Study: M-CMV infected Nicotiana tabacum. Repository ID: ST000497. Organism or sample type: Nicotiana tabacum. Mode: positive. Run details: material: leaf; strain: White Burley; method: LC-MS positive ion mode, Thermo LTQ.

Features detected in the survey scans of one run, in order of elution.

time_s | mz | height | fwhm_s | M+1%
225 | 544.4 | 1.4e4 | 2 | -
225 | 360.2 | 1.4e4 | 3 | -
225 | 317.4 | 1.3e4 | 2 | -
225 | 875.1 | 1.3e4 | 3 | -
225 | 545.5 | 1.2e4 | 3 | -
225 | 387.5 | 5.1e4 | 1 | -
225 | 520.9 | 2.0e4 | 5 | -
225 | 455.4 | 1.9e4 | 3 | -
225 | 365.3 | 1.1e4 | 4 | -
225 | 540.5 | 1.0e4 | 15 | -
225 | 461.4 | 1.0e4 | 3 | -
226 | 401.4 | 1.7e4 | 3 | -
226 | 595.2 | 1.2e4 | 2 | -
226 | 347.4 | 1.1e4 | 5 | -
226 | 821.3 | 3.9e4 | 3 | 54
226 | 176.1 | 2.4e4 | 3 | -
226 | 286.2 | 1.4e4 | 5 | -
226 | 247.2 | 1.1e4 | 2 | -
226 | 436.2 | 1.0e4 | 3 | -
227 | 270.2 | 2.8e4 | 2 | -
227 | 239.2 | 2.6e4 | 4 | -
227 | 275.2 | 1.2e4 | 2 | -
227 | 838.4 | 1.0e4 | 2 | -
227 | 353.3 | 9.9e3 | 4 | -
227 | 492.4 | 2.8e4 | 2 | -
227 | 88.1 | 2.6e4 | 61 | -
227 | 493.5 | 1.8e4 | 2 | -
227 | 669.0 | 1.3e4 | 4 | 48
227 | 345.3 | 1.3e4 | 3 | -
227 | 916.8 | 1.1e4 | 4 | -
227 | 441.2 | 1.0e4 | 11 | -
227 | 236.2 | 4.1e4 | 3 | -
227 | 186.1 | 3.5e4 | 60 | -
227 | 492.6 | 2.0e4 | 5 | -
227 | 362.2 | 1.6e4 | 3 | -
228 | 303.5 | 1.9e4 | 4 | -
228 | 226.2 | 1.5e4 | 7 | -
228 | 296.2 | 1.3e4 | 4 | -
228 | 269.3 | 1.1e4 | 5 | -
228 | 285.1 | 2.6e4 | 3 | -
228 | 503.9 | 2.1e4 | 5 | -
229 | 321.2 | 5.8e4 | 2 | 22
229 | 225.1 | 3.9e4 | 3 | -
229 | 489.5 | 1.6e4 | 3 | -
229 | 505.2 | 1.2e4 | 7 | -
229 | 423.4 | 2.0e4 | 3 | -
230 | 299.1 | 4.1e4 | 3 | -
230 | 774.7 | 2.4e4 | 2 | 33
230 | 300.1 | 2.3e4 | 3 | -
230 | 777.4 | 1.3e4 | 4 | -
230 | 534.0 | 4.7e4 | 2 | -
230 | 149.0 | 4.6e4 | 3 | -
230 | 172.1 | 4.2e4 | 2 | -
230 | 299.2 | 3.3e4 | 4 | -
230 | 504.1 | 2.6e4 | 7 | -
230 | 411.4 | 2.5e4 | 4 | -
230 | 539.4 | 1.9e4 | 4 | -
230 | 313.1 | 1.7e4 | 2 | -
230 | 298.2 | 1.6e4 | 2 | -
230 | 297.2 | 1.2e4 | 6 | -
230 | 312.1 | 1.1e4 | 3 | -
231 | 314.2 | 3.8e4 | 2 | -
231 | 233.3 | 2.8e4 | 3 | -
231 | 251.2 | 1.7e4 | 2 | -
231 | 688.1 | 1.2e4 | 3 | -
231 | 273.2 | 1.1e4 | 3 | -
231 | 258.1 | 3.8e4 | 2 | -
231 | 345.3 | 1.8e4 | 2 | -
231 | 241.2 | 1.7e4 | 5 | -
231 | 325.3 | 1.5e4 | 3 | -
231 | 263.3 | 1.2e4 | 3 | -
231 | 346.2 | 1.2e4 | 3 | -
231 | 367.3 | 1.0e4 | 8 | -
232 | 378.2 | 4.4e4 | 2 | 39
232 | 361.3 | 2.5e4 | 2 | 33
232 | 377.2 | 2.4e4 | 2 | -
232 | 383.4 | 2.2e4 | 2 | -
232 | 376.3 | 1.9e4 | 2 | -
232 | 406.3 | 1.9e4 | 2 | -
232 | 232.0 | 1.5e4 | 15 | -
232 | 956.2 | 1.4e4 | 2 | 43
232 | 360.3 | 1.4e4 | 2 | -
232 | 382.3 | 1.4e4 | 3 | -
232 | 257.2 | 1.3e4 | 4 | -
232 | 384.4 | 1.2e4 | 11 | -
232 | 319.1 | 3.7e4 | 2 | 34
232 | 387.5 | 2.4e4 | 2 | -
232 | 259.1 | 2.1e4 | 3 | -
232 | 371.0 | 5.6e4 | 2 | -
232 | 209.1 | 4.6e4 | 3 | -
232 | 390.4 | 2.4e4 | 4 | -
232 | 440.6 | 9.9e3 | 4 | -
233 | 445.4 | 1.8e4 | 3 | -
233 | 666.3 | 1.4e4 | 3 | -
233 | 446.4 | 1.2e4 | 2 | -
233 | 370.2 | 1.2e4 | 6 | -
233 | 809.6 | 1.1e4 | 4 | 55
233 | 448.3 | 9.8e3 | 4 | -
233 | 821.3 | 4.7e4 | 2 | 55
233 | 843.6 | 1.5e4 | 3 | 51
233 | 397.4 | 1.4e4 | 4 | -
234 | 823.3 | 4.4e4 | 3 | 44
234 | 472.5 | 1.7e4 | 3 | -
234 | 587.0 | 1.6e4 | 3 | -
234 | 845.6 | 1.4e4 | 2 | -
234 | 838.2 | 1.3e4 | 3 | -
234 | 559.4 | 1.1e4 | 7 | -
234 | 473.2 | 4.8e4 | 2 | -
234 | 510.2 | 2.4e4 | 2 | 54
234 | 439.5 | 1.2e4 | 3 | -
234 | 513.3 | 1.1e4 | 3 | -
235 | 501.3 | 3.0e4 | 2 | 26
235 | 879.7 | 1.8e4 | 3 | -
235 | 415.4 | 1.6e4 | 4 | -
235 | 471.4 | 1.6e4 | 2 | -
235 | 495.3 | 1.5e4 | 2 | -
235 | 929.6 | 1.4e4 | 1 | -
235 | 768.2 | 1.4e4 | 3 | -
235 | 621.0 | 1.1e4 | 2 | -
235 | 476.4 | 4.7e4 | 2 | -
235 | 477.4 | 3.5e4 | 2 | -
235 | 193.3 | 2.5e4 | 3 | -
235 | 620.3 | 2.3e4 | 2 | 40
235 | 518.5 | 1.2e4 | 4 | -
235 | 767.3 | 1.2e4 | 4 | -
235 | 766.6 | 1.1e4 | 3 | -
235 | 332.3 | 1.1e4 | 3 | -
235 | 483.0 | 4.3e4 | 2 | 25
235 | 86.2 | 1.6e4 | 19 | -
235 | 778.5 | 1.0e4 | 10 | 63
236 | 233.1 | 3.9e4 | 3 | -
236 | 467.4 | 1.9e4 | 2 | -
236 | 468.2 | 1.6e4 | 3 | -
236 | 405.2 | 1.2e4 | 5 | -
236 | 625.4 | 1.2e4 | 5 | -
236 | 293.3 | 1.0e4 | 5 | -
236 | 319.1 | 5.2e4 | 2 | -
236 | 519.3 | 1.9e4 | 2 | -
236 | 754.7 | 1.7e4 | 4 | -
236 | 341.3 | 1.2e4 | 3 | -
237 | 414.2 | 4.2e4 | 2 | -
237 | 362.3 | 2.0e4 | 3 | -
237 | 363.3 | 1.8e4 | 3 | -
237 | 282.2 | 1.6e4 | 2 | -
237 | 419.4 | 1.2e4 | 5 | -
237 | 433.4 | 1.1e4 | 7 | -
237 | 367.3 | 9.8e3 | 4 | -
237 | 85.0 | 1.9e4 | 60 | -
238 | 451.1 | 3.9e4 | 2 | 32
238 | 355.3 | 3.3e4 | 2 | -
238 | 356.3 | 2.8e4 | 2 | -
238 | 316.3 | 2.1e4 | 3 | -
238 | 333.2 | 1.9e4 | 2 | -
238 | 357.4 | 1.8e4 | 3 | 35
238 | 317.2 | 1.3e4 | 3 | -
238 | 606.1 | 1.2e4 | 5 | 55
238 | 340.3 | 1.0e4 | 4 | -
238 | 189.1 | 3.4e4 | 2 | -
238 | 238.2 | 3.2e4 | 2 | -
238 | 255.1 | 1.6e4 | 2 | -
238 | 805.4 | 1.2e4 | 2 | -
238 | 489.6 | 1.4e4 | 3 | -
239 | 303.4 | 4.6e4 | 3 | -
239 | 218.1 | 2.1e4 | 4 | -
240 | 320.1 | 4.5e4 | 2 | -
240 | 603.2 | 2.8e4 | 2 | -
240 | 604.2 | 2.5e4 | 3 | -
240 | 605.2 | 2.0e4 | 2 | -
240 | 457.2 | 3.1e4 | 3 | 31
240 | 318.4 | 2.3e4 | 3 | -
240 | 323.4 | 2.3e4 | 2 | -
240 | 479.4 | 2.0e4 | 3 | -
240 | 602.2 | 1.9e4 | 2 | -
240 | 777.4 | 1.8e4 | 3 | -
240 | 474.1 | 1.7e4 | 4 | -
240 | 401.3 | 1.2e4 | 2 | -
240 | 262.2 | 1.0e4 | 3 | -
240 | 528.2 | 1.0e4 | 2 | -
240 | 264.2 | 4.0e4 | 2 | -
240 | 212.0 | 2.9e4 | 3 | -
240 | 221.3 | 2.3e4 | 3 | -
240 | 265.3 | 1.6e4 | 2 | -
240 | 494.4 | 1.1e4 | 3 | -
240 | 610.3 | 1.0e4 | 14 | -
241 | 242.2 | 1.9e4 | 2 | -
241 | 700.3 | 1.2e4 | 2 | -
241 | 822.8 | 5.1e4 | 4 | -
241 | 413.4 | 4.2e4 | 3 | -
241 | 408.3 | 2.1e4 | 4 | -
241 | 409.3 | 1.0e4 | 7 | -
242 | 282.2 | 5.7e4 | 2 | -
242 | 346.1 | 4.4e4 | 2 | 31
242 | 225.2 | 3.7e4 | 3 | -
242 | 287.2 | 3.1e4 | 4 | -
242 | 247.2 | 2.1e4 | 3 | -
242 | 90.1 | 1.9e4 | 123 | -
242 | 104.0 | 1.7e4 | 123 | -
242 | 308.1 | 5.7e4 | 2 | 31
242 | 313.2 | 1.7e4 | 2 | -
242 | 743.2 | 1.2e4 | 4 | -
242 | 836.7 | 1.1e4 | 4 | -
243 | 129.1 | 2.0e4 | 60 | -
243 | 230.2 | 1.5e4 | 4 | -
243 | 475.3 | 1.4e4 | 5 | -
243 | 381.2 | 1.1e4 | 4 | -
243 | 314.2 | 1.1e4 | 4 | -
243 | 248.2 | 1.1e4 | 4 | -
243 | 251.2 | 3.7e4 | 2 | -
243 | 475.6 | 2.7e4 | 4 | 48
243 | 245.5 | 2.6e4 | 2 | -
243 | 229.2 | 1.7e4 | 4 | -
243 | 503.3 | 1.6e4 | 3 | -
243 | 243.3 | 1.4e4 | 3 | -
243 | 440.7 | 1.2e4 | 3 | -
243 | 837.4 | 9.8e3 | 5 | -
243 | 533.8 | 1.8e4 | 4 | -
243 | 436.4 | 9.8e3 | 3 | -
244 | 845.6 | 3.7e4 | 2 | 64
244 | 534.3 | 1.9e4 | 4 | -
244 | 441.5 | 1.8e4 | 3 | -
244 | 627.5 | 1.6e4 | 2 | 43
244 | 605.1 | 1.5e4 | 2 | -
244 | 621.8 | 1.4e4 | 3 | -
244 | 805.3 | 1.3e4 | 4 | -
244 | 876.2 | 1.1e4 | 3 | -
244 | 339.3 | 1.0e4 | 2 | -
244 | 368.4 | 1.0e4 | 4 | -
244 | 192.2 | 2.0e4 | 3 | -
244 | 277.3 | 1.2e4 | 5 | -
244 | 340.3 | 1.1e4 | 4 | -
245 | 294.3 | 1.9e4 | 2 | -
245 | 114.1 | 1.6e4 | 59 | -
245 | 790.6 | 1.6e4 | 3 | 64
245 | 308.1 | 3.4e4 | 2 | -
246 | 392.2 | 2.4e4 | 3 | -
246 | 541.5 | 1.5e4 | 2 | 43
247 | 536.2 | 2.4e4 | 3 | -
247 | 101.0 | 1.6e4 | 43 | -
247 | 968.8 | 1.3e4 | 4 | -
247 | 359.4 | 1.1e4 | 6 | -
247 | 354.3 | 1.0e4 | 2 | -
247 | 244.1 | 4.9e4 | 2 | -
247 | 249.2 | 2.8e4 | 2 | -
247 | 268.2 | 2.7e4 | 2 | -
247 | 839.3 | 2.3e4 | 3 | 52
247 | 269.2 | 1.5e4 | 3 | -
247 | 866.6 | 1.1e4 | 2 | -
247 | 450.5 | 1.0e4 | 11 | -
248 | 235.1 | 2.1e4 | 4 | -
248 | 292.2 | 1.9e4 | 2 | -
248 | 469.4 | 1.7e4 | 3 | 42
248 | 295.4 | 1.6e4 | 7 | -
248 | 414.6 | 1.4e4 | 3 | -
248 | 874.3 | 1.1e4 | 2 | -
248 | 524.4 | 1.0e4 | 4 | -
248 | 447.5 | 9.8e3 | 2 | -
248 | 191.1 | 2.9e4 | 3 | -
249 | 86.3 | 2.3e4 | 6 | -
250 | 593.2 | 5.9e4 | 2 | 33
250 | 493.5 | 1.1e4 | 6 | -
250 | 547.6 | 1.9e4 | 3 | -
250 | 898.4 | 1.6e4 | 1 | -
250 | 599.1 | 1.3e4 | 4 | -
250 | 555.4 | 1.0e4 | 3 | -
251 | 305.2 | 5.3e4 | 3 | 23
251 | 525.5 | 3.9e4 | 2 | 32
251 | 553.4 | 2.7e4 | 2 | -
251 | 345.4 | 1.7e4 | 3 | -
251 | 554.5 | 1.6e4 | 2 | -
251 | 499.9 | 1.6e4 | 5 | -
251 | 322.7 | 1.2e4 | 3 | -
251 | 532.4 | 1.0e4 | 3 | -
251 | 294.1 | 5.2e4 | 2 | 32
251 | 752.2 | 4.0e4 | 2 | 54
251 | 389.3 | 2.7e4 | 2 | -
251 | 757.7 | 2.7e4 | 2 | 54
251 | 216.2 | 2.6e4 | 3 | -
251 | 494.5 | 1.9e4 | 3 | -
251 | 299.2 | 1.7e4 | 3 | -
251 | 500.3 | 1.6e4 | 10 | -
251 | 238.3 | 1.5e4 | 2 | -
251 | 411.5 | 1.5e4 | 3 | -
251 | 390.4 | 1.4e4 | 2 | -
251 | 499.4 | 1.4e4 | 4 | -
251 | 155.1 | 1.2e4 | 73 | -
251 | 827.5 | 1.2e4 | 3 | -
251 | 412.4 | 9.8e3 | 3 | -
251 | 505.4 | 5.4e4 | 3 | 26
251 | 805.4 | 3.1e4 | 3 | -
251 | 241.2 | 3.1e4 | 3 | -
251 | 143.1 | 1.7e4 | 81 | -
251 | 640.6 | 1.7e4 | 3 | -
251 | 647.5 | 1.4e4 | 3 | -
251 | 291.2 | 1.3e4 | 4 | -
251 | 796.7 | 1.2e4 | 3 | 60
251 | 641.7 | 1.2e4 | 3 | -
251 | 828.6 | 1.0e4 | 2 | -
251 | 263.3 | 1.0e4 | 3 | -
252 | 353.4 | 4.7e4 | 2 | 24
252 | 611.5 | 3.3e4 | 2 | 46
252 | 331.3 | 1.5e4 | 3 | -
252 | 625.1 | 1.2e4 | 1 | 38
252 | 92.1 | 1.1e4 | 3 | -
252 | 648.5 | 1.1e4 | 2 | -
252 | 826.7 | 1.0e4 | 10 | -
252 | 839.3 | 1.0e4 | 4 | -
252 | 207.2 | 5.3e4 | 2 | -
252 | 341.4 | 2.4e4 | 4 | -
252 | 482.2 | 1.9e4 | 3 | -
252 | 837.1 | 1.6e4 | 6 | -
252 | 368.3 | 1.1e4 | 6 | -
253 | 402.1 | 3.4e4 | 2 | 40
253 | 226.1 | 3.1e4 | 3 | -
253 | 548.2 | 2.6e4 | 2 | -
253 | 218.2 | 2.1e4 | 5 | -
253 | 240.3 | 1.9e4 | 3 | -
253 | 432.3 | 1.2e4 | 3 | -
254 | 254.2 | 1.5e4 | 6 | -
254 | 524.4 | 1.2e4 | 3 | -
254 | 489.6 | 1.1e4 | 2 | -
254 | 531.4 | 1.0e4 | 7 | -
254 | 356.2 | 2.9e4 | 3 | 35
254 | 522.4 | 2.1e4 | 3 | -
254 | 362.3 | 1.6e4 | 5 | -
254 | 397.3 | 1.0e4 | 6 | -
254 | 250.2 | 4.9e4 | 2 | -
254 | 390.2 | 4.1e4 | 2 | -
254 | 187.1 | 3.7e4 | 3 | -
254 | 395.4 | 2.8e4 | 2 | 26
254 | 255.2 | 2.6e4 | 3 | -
254 | 388.1 | 1.6e4 | 3 | -
254 | 328.3 | 1.1e4 | 3 | -
254 | 415.3 | 1.1e4 | 2 | -
254 | 327.3 | 9.9e3 | 3 | -
255 | 806.6 | 2.8e4 | 4 | 53
255 | 389.2 | 1.9e4 | 2 | -
255 | 482.5 | 1.6e4 | 3 | -
255 | 749.7 | 1.2e4 | 4 | 60
255 | 744.1 | 1.1e4 | 2 | -
255 | 309.1 | 4.1e4 | 2 | 33
255 | 291.3 | 2.1e4 | 2 | -
255 | 260.2 | 1.8e4 | 2 | -
255 | 411.3 | 1.4e4 | 4 | -
256 | 238.2 | 2.6e4 | 2 | -
256 | 188.1 | 2.3e4 | 3 | -
256 | 549.3 | 2.2e4 | 2 | -
256 | 554.3 | 1.7e4 | 2 | -
256 | 441.5 | 1.1e4 | 4 | -
256 | 237.2 | 1.8e4 | 3 | -
256 | 559.5 | 1.3e4 | 3 | 56
256 | 548.7 | 1.2e4 | 2 | -
256 | 537.3 | 1.1e4 | 5 | -
257 | 954.5 | 3.2e4 | 2 | 80
257 | 433.4 | 2.1e4 | 2 | 33
257 | 428.4 | 1.3e4 | 5 | -
257 | 640.3 | 1.3e4 | 4 | -
257 | 492.3 | 2.4e4 | 3 | -
257 | 268.1 | 2.3e4 | 2 | -
257 | 298.3 | 1.4e4 | 4 | -
257 | 645.5 | 1.3e4 | 3 | 61
257 | 273.3 | 1.1e4 | 3 | -
258 | 669.5 | 5.2e4 | 3 | 47
258 | 477.6 | 1.1e4 | 3 | -
258 | 664.3 | 5.0e4 | 2 | 47
258 | 290.4 | 3.7e4 | 2 | -
258 | 344.4 | 1.3e4 | 3 | -
258 | 365.3 | 9.8e3 | 9 | -
259 | 95.4 | 6.1e4 | 6 | -
259 | 518.1 | 1.4e4 | 2 | -
259 | 499.8 | 1.3e4 | 4 | -
259 | 323.3 | 5.2e4 | 2 | 30
259 | 265.2 | 1.3e4 | 3 | -
259 | 283.2 | 1.1e4 | 4 | -
259 | 496.6 | 9.8e3 | 4 | -
260 | 520.0 | 3.8e4 | 2 | 42
260 | 390.3 | 3.7e4 | 2 | -
260 | 525.5 | 3.2e4 | 2 | -
260 | 405.3 | 3.2e4 | 3 | -
260 | 208.2 | 2.9e4 | 2 | -
260 | 413.4 | 2.9e4 | 2 | -
260 | 471.4 | 2.3e4 | 2 | -
260 | 404.5 | 1.9e4 | 5 | -
260 | 406.3 | 1.8e4 | 2 | -
260 | 389.3 | 1.6e4 | 3 | -
260 | 473.5 | 1.5e4 | 5 | -
260 | 300.4 | 1.5e4 | 4 | -
260 | 519.2 | 1.4e4 | 5 | -
260 | 427.4 | 1.4e4 | 2 | -
260 | 395.4 | 1.3e4 | 5 | -
260 | 334.4 | 1.3e4 | 2 | -
260 | 642.6 | 1.2e4 | 2 | 49
260 | 839.2 | 1.2e4 | 2 | -
260 | 340.4 | 1.1e4 | 5 | -
260 | 610.3 | 1.0e4 | 4 | -
260 | 686.2 | 1.0e4 | 5 | -
260 | 379.4 | 1.0e4 | 5 | -
260 | 855.7 | 1.0e4 | 4 | -
260 | 451.1 | 2.4e4 | 3 | 39
260 | 500.2 | 1.9e4 | 2 | -
260 | 546.5 | 9.9e3 | 4 | -
